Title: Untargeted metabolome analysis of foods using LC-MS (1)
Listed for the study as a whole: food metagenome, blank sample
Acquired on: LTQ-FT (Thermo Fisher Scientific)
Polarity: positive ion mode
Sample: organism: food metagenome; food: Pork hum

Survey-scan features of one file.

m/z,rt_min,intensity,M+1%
915.496,52.39,6.9e4,45
913.517,52.39,5.1e4,55
888.516,52.46,6.0e4,163
574.245,52.49,5.8e4,-
616.292,52.55,1.2e5,28
1191.582,52.58,1.1e5,67
813.464,52.58,8.5e4,42
859.504,52.65,5.3e4,88
1395.643,52.86,8.2e4,85
669.322,52.89,1.7e5,81
1337.639,52.92,7.8e4,68
706.322,53.15,1.1e5,68
1395.644,53.45,1.9e5,74
1191.583,53.64,9.4e4,63
813.464,53.64,6.6e4,47
945.506,53.67,1.4e5,49
698.326,53.67,5.2e4,62
959.522,53.74,9.4e4,54
1192.084,54.67,5.7e4,42
945.506,54.73,6.9e4,50
1395.643,54.89,1.5e5,92
1396.145,54.89,6.4e4,216
706.839,54.89,5.0e4,68
1037.465,54.98,6.3e4,56
941.513,55.14,5.4e4,55
698.325,55.33,1.3e5,73
929.511,55.33,9.3e4,53
1396.145,55.33,9.0e4,259
783.453,55.45,1.1e5,38
581.288,55.45,7.2e4,70
1161.570,55.49,9.5e4,64
813.463,55.74,1.6e5,43
1091.565,55.74,1.0e5,61
1233.592,55.77,6.1e4,67
255.065,55.99,9.0e4,-
991.513,55.99,8.3e4,60
1379.650,56.11,7.9e4,76
1233.593,56.36,8.0e4,69
813.464,56.36,6.3e4,51
1162.580,56.36,5.9e4,138
421.134,56.39,7.7e4,19
1107.560,56.42,1.5e5,65
941.512,56.52,8.6e4,53
719.331,56.56,1.8e5,70
1017.528,56.62,1.5e5,51
973.502,56.69,7.1e4,53
727.844,56.93,7.1e4,64
285.076,57.12,7.1e4,14
1379.650,57.16,1.4e5,70
1437.656,57.28,1.1e5,75
977.524,57.31,1.0e5,28
1105.500,57.48,1.3e5,60
929.511,57.61,1.1e5,47
422.311,57.67,5.3e4,23
1086.544,57.85,6.3e4,99
1188.577,57.88,1.1e5,129
960.514,57.91,6.3e4,21
463.145,57.94,6.0e4,19
783.453,58.04,5.6e4,41
646.302,58.10,5.9e4,64
1233.591,58.16,1.8e5,67
813.463,58.16,1.6e5,41
871.468,58.32,6.0e4,48
929.511,58.41,7.1e4,47
915.495,58.66,8.6e4,52
617.405,58.91,6.4e4,40
915.496,59.06,7.1e4,53
1203.581,59.06,6.0e4,67
1234.094,59.21,1.2e5,209
945.507,59.21,9.3e4,52
1071.539,59.25,6.5e4,121
929.512,59.69,5.8e4,52
728.346,59.85,2.0e5,16
719.304,59.85,9.2e4,68
1438.051,59.88,1.9e5,120
504.171,59.88,1.6e5,-
1120.603,59.88,6.7e4,-
1107.497,59.88,6.5e4,70
1124.107,59.88,5.5e4,-
1127.635,59.88,5.2e4,-
562.951,59.91,8.9e4,-
843.093,59.91,8.9e4,-
964.822,59.91,8.2e4,-
614.739,59.91,7.8e4,-
750.202,59.91,7.6e4,-
612.643,59.91,7.1e4,-
517.714,59.91,6.7e4,-
959.670,59.91,6.6e4,-
561.193,59.91,6.4e4,-
563.834,59.91,6.4e4,-
748.639,59.91,6.2e4,-
560.318,59.91,5.4e4,-
976.746,59.91,5.4e4,128
331.102,59.94,1.4e5,14
962.239,59.94,8.0e4,-
747.083,59.94,5.9e4,-
967.419,59.94,5.5e4,-
673.217,59.94,5.3e4,-
1275.601,59.97,1.2e5,95
1320.618,60.16,7.9e4,127
1203.581,60.16,7.9e4,62
783.453,60.19,1.2e5,43
602.294,60.19,7.6e4,60
1029.528,60.23,1.8e5,55
811.448,60.23,8.3e4,49
813.463,60.35,2.0e5,44
929.511,60.48,5.2e4,-
1422.158,60.74,2.0e5,43
719.846,60.80,1.2e5,74
331.102,60.80,7.7e4,15
504.171,60.80,7.0e4,25
1077.549,60.80,5.5e4,61
945.506,60.86,1.4e5,59
704.326,60.86,8.7e4,77
1414.649,60.86,5.2e4,144
1083.538,60.93,5.2e4,60
783.453,61.00,5.1e4,45
957.506,61.09,7.0e4,49
813.462,61.18,1.7e5,42
1275.600,61.18,1.6e5,74
943.490,61.31,8.6e4,52
444.307,61.55,6.6e4,23
295.227,61.58,1.6e5,18
643.478,61.58,7.3e4,39
625.467,61.58,6.3e4,35
683.470,61.61,1.8e5,35
313.237,61.61,1.5e5,19
715.408,61.61,9.5e4,44
678.515,61.61,8.0e4,36
1029.677,61.61,5.7e4,54
1391.648,62.05,1.4e5,88
1061.553,62.05,9.0e4,58
783.453,62.05,8.5e4,48
1392.150,62.05,7.9e4,154
696.327,62.08,1.5e5,61
451.236,62.08,5.2e4,23
1087.569,62.24,1.0e5,54
1101.548,62.64,1.0e5,65
1245.590,62.77,9.5e4,68
1113.549,62.77,5.4e4,60
331.102,63.02,6.6e4,-
504.171,63.02,5.8e4,-
1276.021,63.12,1.8e5,129
271.060,63.12,1.2e5,-
504.171,63.12,8.0e4,24
1115.547,63.12,5.5e4,132
1277.083,63.15,2.0e5,14
955.491,63.15,1.6e5,58
646.818,63.17,1.1e5,66
331.102,63.17,8.9e4,13
927.496,63.60,1.3e5,52
915.499,64.04,1.2e5,53
1122.560,64.07,5.6e4,163
1246.099,64.10,1.3e5,50
623.300,64.17,1.5e5,63
981.508,64.26,5.3e4,52
1029.527,64.58,8.9e4,48
925.480,64.83,6.8e4,51
1029.529,65.00,5.4e4,51
883.471,65.03,1.8e5,41
930.544,65.06,1.4e5,54
895.508,65.09,1.2e5,57
913.474,65.09,7.4e4,48
763.465,65.12,1.3e5,46
767.460,65.12,1.3e5,43
599.395,65.24,1.7e5,34
441.373,65.27,6.6e4,28
925.520,65.30,1.4e5,58
931.521,65.39,8.6e4,-
188.712,65.48,6.5e4,-
962.502,65.51,5.9e4,96
970.490,65.51,5.6e4,93
617.407,65.57,5.8e4,-
943.616,65.60,1.1e5,51
188.712,65.63,1.1e5,-
517.714,65.63,8.6e4,-
967.421,65.63,7.8e4,-
942.519,65.63,7.8e4,-
613.815,65.63,5.2e4,-
614.740,65.66,9.7e4,-
750.202,65.66,8.4e4,-
560.317,65.66,7.1e4,-
677.022,65.66,6.9e4,-
1122.351,65.66,6.8e4,-
1127.635,65.66,6.8e4,-
747.082,65.66,6.6e4,-
748.639,65.66,6.5e4,-
1125.868,65.66,6.1e4,-
943.355,65.66,5.1e4,87
843.093,65.68,1.3e5,-
562.951,65.68,1.2e5,-
1056.591,65.68,9.0e4,52
612.643,65.68,9.0e4,-
561.192,65.68,8.6e4,-
1120.601,65.68,8.3e4,-
563.834,65.68,7.9e4,-
673.216,65.68,7.7e4,-
1124.107,65.68,6.8e4,-
675.749,65.68,6.0e4,-
841.119,65.68,5.9e4,-
